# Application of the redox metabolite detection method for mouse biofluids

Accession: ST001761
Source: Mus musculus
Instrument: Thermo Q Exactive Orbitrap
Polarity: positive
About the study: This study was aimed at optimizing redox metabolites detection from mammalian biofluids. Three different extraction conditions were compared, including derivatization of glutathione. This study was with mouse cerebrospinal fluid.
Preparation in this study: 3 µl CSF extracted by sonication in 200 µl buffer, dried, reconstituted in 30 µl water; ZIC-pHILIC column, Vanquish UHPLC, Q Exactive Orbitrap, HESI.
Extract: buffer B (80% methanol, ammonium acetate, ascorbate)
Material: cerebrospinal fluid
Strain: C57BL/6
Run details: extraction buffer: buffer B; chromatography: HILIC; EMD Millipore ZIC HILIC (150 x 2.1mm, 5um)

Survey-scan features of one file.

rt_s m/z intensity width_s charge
795 127.050 1.7e4 13 -
795 129.066 1.6e4 9 -
795 136.112 1.6e4 9 -
797 260.912 3.6e4 116 -
797 229.235 2.7e4 61 -
797 220.133 2.1e4 13 -
797 317.149 2.0e4 15 -
797 230.175 1.9e4 15 -
800 189.135 8.8e4 20 -
800 144.102 3.2e4 24 -
800 274.944 3.0e4 9 -
800 327.252 2.8e4 18 -
800 75.093 2.8e4 22 -
800 226.159 2.6e4 22 -
800 457.157 2.6e4 28 -
800 254.175 2.4e4 13 -
800 157.122 2.0e4 24 -
802 211.169 2.9e4 252 -
802 535.264 2.7e4 26 -
802 122.060 2.4e4 18 -
802 131.085 1.9e4 9 -
804 280.104 2.8e4 33 -
804 357.282 2.6e4 31 -
804 612.181 2.5e4 11 -
804 193.122 2.2e4 15 -
804 219.983 2.1e4 9 -
804 193.159 1.6e4 9 -
806 98.984 3.9e4 22 -
806 244.933 3.5e4 145 -
806 493.349 2.8e4 9 -
806 358.979 2.6e4 20 -
806 138.055 2.5e4 35 -
806 362.210 2.5e4 61 -
806 143.081 2.1e4 9 -
806 165.088 2.0e4 13 -
806 156.149 1.8e4 9 -
806 180.102 1.8e4 9 -
808 195.974 3.6e4 270 -
808 444.331 3.5e4 15 -
808 170.165 2.8e4 94 -
808 120.024 2.1e4 18 -
808 439.219 1.9e4 18 -
808 143.048 1.9e4 13 -
808 239.102 1.9e4 13 -
811 180.044 2.2e4 9 -
811 237.169 1.9e4 22 -
813 468.389 3.4e4 18 -
813 758.219 2.6e4 46 -
813 186.185 2.1e4 18 -
813 113.071 2.0e4 15 -
813 141.066 1.9e4 13 -
813 448.349 1.7e4 13 -
813 326.279 1.6e4 11 -
813 74.079 1.5e4 9 -
815 122.096 3.2e4 35 -
815 223.063 2.6e4 20 -
815 268.190 2.2e4 13 -
817 308.885 3.6e4 39 -
817 274.944 2.6e4 18 -
817 332.005 2.4e4 22 -
817 261.946 2.4e4 22 -
817 118.068 2.4e4 18 -
817 126.066 2.1e4 9 -
817 127.075 2.0e4 11 -
817 220.182 1.8e4 9 -
819 197.008 4.0e4 239 -
819 130.933 2.5e4 15 -
819 218.895 2.3e4 18 -
822 126.055 3.5e4 66 -
822 178.131 3.4e4 149 -
822 364.136 3.1e4 11 -
822 166.046 2.6e4 26 -
822 212.164 2.4e4 18 -
822 185.117 2.4e4 11 -
822 125.096 2.2e4 39 -
822 685.201 2.0e4 11 -
822 556.440 1.8e4 18 -
822 236.113 1.7e4 11 -
822 289.273 1.6e4 11 -
824 233.174 3.3e4 53 -
824 208.191 3.0e4 24 -
824 180.044 2.9e4 15 -
824 190.050 2.8e4 9 -
824 327.252 2.6e4 102 -
824 375.937 2.6e4 15 -
824 120.044 2.2e4 15 -
824 287.221 2.1e4 13 -
824 194.154 1.9e4 9 -
826 203.150 2.1e4 9 -
826 155.982 1.9e4 18 -
826 180.102 1.7e4 11 -
828 158.173 4.2e4 58 -
828 327.077 3.3e4 28 -
828 312.167 3.1e4 42 -
828 128.071 2.4e4 22 -
828 180.110 1.5e4 9 -
830 162.929 9.9e4 331 -
830 261.121 3.6e4 82 -
830 277.179 2.9e4 9 -
830 336.310 2.1e4 26 -
833 200.164 6.2e4 345 -
833 316.188 5.2e4 125 -
833 226.936 5.2e4 117 -
833 294.227 3.6e4 220 -
833 493.349 3.5e4 52 -
833 521.380 3.5e4 69 -
833 457.157 3.2e4 40 -
833 230.140 3.2e4 151 -
833 439.219 3.1e4 31 -
833 460.269 2.7e4 13 -
833 400.305 2.6e4 9 -
833 380.336 2.5e4 44 -
833 169.086 2.5e4 18 -
833 181.122 2.3e4 108 -
833 256.175 2.1e4 36 -
833 499.204 2.1e4 9 -
833 170.129 1.5e4 20 -
835 237.169 3.0e4 284 -
835 140.959 2.6e4 56 -
837 294.206 2.3e4 27 -
837 140.143 2.1e4 12 -
837 79.021 1.5e4 10 -
839 143.081 2.3e4 36 -
841 488.300 3.8e4 96 -
841 322.294 3.7e4 217 -
841 130.933 2.9e4 23 -
841 118.068 2.8e4 12 -
841 614.482 2.3e4 32 -
841 180.110 2.0e4 12 -
841 165.113 1.9e4 41 -
841 278.268 1.9e4 24 -
843 166.097 3.7e4 272 -
843 230.139 3.0e4 115 -
843 251.046 2.8e4 108 -
843 425.287 2.7e4 53 -
843 708.486 2.2e4 22 -
843 174.112 2.0e4 15 -
844 139.050 8.1e4 103 -
844 557.246 6.4e4 88 -
844 83.060 4.8e4 124 -
844 358.200 4.7e4 22 -
844 252.159 4.7e4 204 -
844 297.040 4.0e4 20 -
844 179.064 3.7e4 73 -
844 226.086 3.1e4 22 -
844 185.092 3.0e4 329 -
844 288.253 2.8e4 22 -
844 191.102 2.7e4 14 -
844 552.291 2.3e4 24 -
844 210.108 2.3e4 17 -
844 99.055 2.3e4 16 -
844 422.337 2.2e4 17 -
844 111.117 2.1e4 26 -
844 337.033 2.0e4 15 -
846 84.081 8.6e4 17 -
846 355.154 8.0e4 65 -
846 249.067 4.1e4 22 -
846 535.264 4.0e4 198 -
846 415.042 3.7e4 115 -
846 468.389 3.3e4 175 -
846 327.077 3.2e4 99 -
846 305.268 2.8e4 43 -
846 277.179 2.7e4 20 -
846 229.235 2.6e4 29 -
846 336.310 2.4e4 83 -
846 140.107 2.3e4 16 -
846 201.160 2.2e4 64 -
846 165.088 2.2e4 28 -
846 260.171 2.1e4 11 -
846 400.305 2.1e4 8 -
846 291.252 1.9e4 19 -
846 129.139 1.8e4 29 -
847 129.102 1.0e5 20 -
847 209.074 6.7e4 25 -
847 394.352 3.5e4 61 -
847 312.167 2.9e4 78 -
847 177.109 2.9e4 25 -
847 331.016 2.8e4 17 -
847 251.135 2.7e4 15 -
847 308.279 2.5e4 74 -
847 144.102 2.1e4 18 -
847 196.105 1.9e4 17 -
849 154.123 5.0e4 25 -
849 98.984 4.4e4 50 -
849 225.052 3.7e4 26 -
849 267.112 3.6e4 19 -
849 109.101 2.9e4 136 -
849 137.116 2.8e4 17 -
849 226.097 2.5e4 16 -
849 172.141 2.3e4 17 -
849 122.060 2.3e4 51 -
849 760.218 2.0e4 38 -
849 217.089 2.0e4 14 -
849 116.016 1.9e4 18 -
849 400.253 1.9e4 48 -
849 152.071 1.8e4 15 -
849 244.096 1.7e4 11 -
849 139.087 1.7e4 17 -
849 119.040 1.7e4 9 -
850 266.078 4.1e4 22 -
